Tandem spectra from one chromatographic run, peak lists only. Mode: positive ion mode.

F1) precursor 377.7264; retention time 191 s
80.055:13 84.078:11 87.045:23 89.059:63 103.038:100 103.075:18 124.081:24 133.086:60 140.073:12 146.100:12 147.070:14 154.090:9 155.096:11 177.111:55 184.105:12 221.139:17 265.161:13 376.171:80

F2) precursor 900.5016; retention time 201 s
89.057:6 103.038:47 131.073:4 133.085:12 147.066:9 177.114:8 191.092:5 203.108:4 207.121:6 223.144:3 235.120:10 279.140:3 307.166:7 323.172:3 789.437:3 790.454:3 847.458:13 900.504:100

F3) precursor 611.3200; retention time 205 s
225.138:11 242.117:19 242.167:8 259.143:14 260.150:7 318.180:21 330.183:11 353.195:11 359.205:9 382.172:9 399.203:11 427.198:29 468.244:8 470.238:14 498.237:11 583.322:25 609.320:10 611.320:100

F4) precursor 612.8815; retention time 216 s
89.060:76 103.038:24 133.087:100 134.090:20 177.112:50 221.140:29 243.152:18 318.182:33 343.162:19 344.174:58 345.171:17 468.251:89 469.252:24 593.333:58 594.330:19 610.354:15 611.346:90 612.881:29

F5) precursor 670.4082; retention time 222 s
87.046:15 89.060:100 103.040:27 133.085:83 146.095:12 167.086:10 177.110:33 178.114:14 199.127:11 221.136:32 233.071:11 265.168:21 532.228:21 660.379:12 667.321:15 667.374:11 667.891:16 668.391:20

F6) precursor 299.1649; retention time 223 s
83.084:13 119.085:10 121.064:36 125.057:9 126.090:22 132.058:10 133.066:9 145.064:25 147.081:40 171.079:23 173.096:27 185.096:13 197.091:9 239.146:19 253.160:8 281.153:14 297.241:11 299.162:100

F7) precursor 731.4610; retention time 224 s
87.043:11 89.058:45 125.058:7 133.087:41 149.098:8 177.112:37 181.101:10 193.105:9 265.172:7 289.149:7 346.167:9 722.951:18 723.447:30 723.942:15 725.419:11 728.404:9 729.332:11 731.457:100

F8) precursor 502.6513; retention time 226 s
87.043:23 89.059:79 102.069:33 124.081:26 133.086:100 144.075:13 159.115:15 164.105:14 166.093:16 175.091:16 177.115:53 199.121:16 221.139:26 230.156:13 232.127:20 302.162:15 375.154:17 485.256:13

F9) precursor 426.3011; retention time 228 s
109.082:6 128.067:9 136.077:9 149.023:6 159.802:6 180.106:7 238.116:6 241.099:7 254.111:8 257.122:7 295.047:7 309.175:6 349.177:9 388.082:6 396.237:6 408.299:15 409.299:6 426.301:100

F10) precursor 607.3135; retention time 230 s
89.059:17 133.084:16 168.102:71 180.103:89 221.131:16 243.160:19 257.129:47 285.124:22 287.137:17 303.135:75 303.166:21 304.137:20 315.130:21 317.150:96 319.159:20 482.231:26 555.244:23 607.317:100

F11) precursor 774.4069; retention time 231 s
157.106:8 167.098:7 180.101:11 210.130:7 280.134:10 285.162:7 293.183:17 303.172:13 345.182:11 395.235:10 470.273:7 730.415:7 731.423:7 756.397:9 757.373:11 758.388:9 772.395:10 774.403:100

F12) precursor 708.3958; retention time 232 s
81.035:6 126.092:6 166.089:5 194.123:4 258.162:8 285.160:4 345.180:12 346.185:6 358.181:4 593.342:5 595.341:10 596.361:4 664.409:5 691.376:4 705.296:6 706.301:5 706.370:9 708.394:100

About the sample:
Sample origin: Homo sapiens
Instrument: maXis
Study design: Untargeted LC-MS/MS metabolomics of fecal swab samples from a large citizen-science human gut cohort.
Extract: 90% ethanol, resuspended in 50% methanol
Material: feces
Title: AmericanGut3K dataset
Tags: Fecal
MassIVE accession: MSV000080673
